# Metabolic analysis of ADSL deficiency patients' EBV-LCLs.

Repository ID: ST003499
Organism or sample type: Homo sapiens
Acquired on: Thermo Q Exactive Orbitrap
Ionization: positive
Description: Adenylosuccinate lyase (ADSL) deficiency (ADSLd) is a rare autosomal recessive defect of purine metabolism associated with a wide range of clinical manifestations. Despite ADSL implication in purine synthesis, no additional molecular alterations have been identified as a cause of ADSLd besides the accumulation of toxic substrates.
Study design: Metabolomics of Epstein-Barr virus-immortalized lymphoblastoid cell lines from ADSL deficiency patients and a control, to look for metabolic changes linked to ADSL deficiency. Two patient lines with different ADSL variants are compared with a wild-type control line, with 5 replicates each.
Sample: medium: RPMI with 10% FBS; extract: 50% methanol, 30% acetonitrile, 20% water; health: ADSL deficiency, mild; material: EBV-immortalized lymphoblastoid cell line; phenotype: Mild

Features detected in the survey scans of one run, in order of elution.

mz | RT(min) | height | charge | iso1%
85.051 | 21.47 | 1.4e5 | - | -
205.086 | 21.47 | 1.3e5 | - | -
98.984 | 21.49 | 4.3e5 | - | -
118.065 | 21.49 | 7.5e4 | - | -
200.201 | 21.51 | 1.7e5 | - | -
96.957 | 21.51 | 7.6e4 | - | -
392.287 | 21.51 | 7.4e4 | - | -
220.169 | 21.53 | 2.0e5 | - | -
247.180 | 21.53 | 9.8e4 | - | -
185.117 | 21.53 | 8.8e4 | - | -
98.984 | 21.62 | 3.8e5 | - | -
196.097 | 21.62 | 8.1e4 | - | -
202.144 | 21.64 | 7.6e4 | - | -
139.123 | 21.66 | 1.1e5 | - | -
272.186 | 21.66 | 8.7e4 | - | -
212.063 | 21.68 | 7.9e4 | - | -
96.044 | 21.72 | 9.1e4 | - | -
302.196 | 21.75 | 7.1e4 | - | -
167.154 | 21.77 | 7.2e4 | - | -
250.988 | 21.79 | 2.1e5 | - | -
181.170 | 21.81 | 1.8e5 | - | -
188.958 | 21.81 | 7.1e4 | - | -
139.050 | 21.83 | 1.4e5 | - | -
249.149 | 21.83 | 7.6e4 | - | -
189.997 | 21.83 | 7.4e4 | - | -
288.290 | 21.85 | 1.2e5 | - | -
365.207 | 21.85 | 7.6e4 | - | -
117.102 | 21.87 | 7.9e4 | - | -
680.480 | 21.91 | 1.0e5 | - | -
195.186 | 21.94 | 7.2e4 | - | -
98.984 | 21.98 | 4.3e5 | - | -
237.232 | 21.98 | 7.7e4 | - | -
151.032 | 22.06 | 8.6e5 | 1 | 8
115.087 | 22.17 | 7.2e4 | - | -
215.103 | 22.21 | 8.6e4 | - | -
146.092 | 22.21 | 7.4e4 | - | -
684.202 | 22.30 | 7.2e4 | - | -
98.984 | 22.32 | 3.9e5 | - | -
139.050 | 22.32 | 1.5e5 | - | -
175.108 | 22.34 | 7.6e4 | - | -
253.143 | 22.34 | 7.1e4 | - | -
244.191 | 22.42 | 7.9e4 | - | -
98.984 | 22.49 | 3.9e5 | - | -
212.063 | 22.59 | 7.4e4 | - | -
223.169 | 22.59 | 7.3e4 | - | -
167.082 | 22.61 | 1.2e5 | - | -
211.108 | 22.74 | 8.2e4 | - | -
414.850 | 22.85 | 7.8e4 | - | -
292.908 | 22.95 | 8.2e4 | - | -
98.984 | 23.00 | 3.1e5 | - | -
202.217 | 23.00 | 7.3e4 | - | -
315.300 | 23.08 | 1.1e5 | - | -
139.050 | 23.12 | 1.4e5 | - | -
98.984 | 23.14 | 2.9e5 | - | -
242.284 | 23.14 | 7.8e4 | - | -
329.280 | 23.14 | 7.8e4 | - | -
548.865 | 23.19 | 7.6e4 | - | -
214.253 | 23.36 | 1.1e5 | - | -
98.984 | 23.61 | 3.8e5 | - | -
332.331 | 23.65 | 1.0e5 | - | -
212.085 | 23.89 | 1.2e5 | - | -
261.160 | 23.89 | 7.2e4 | - | -
98.984 | 23.93 | 3.2e5 | - | -
98.984 | 24.20 | 3.5e5 | - | -
102.068 | 24.20 | 7.1e4 | - | -
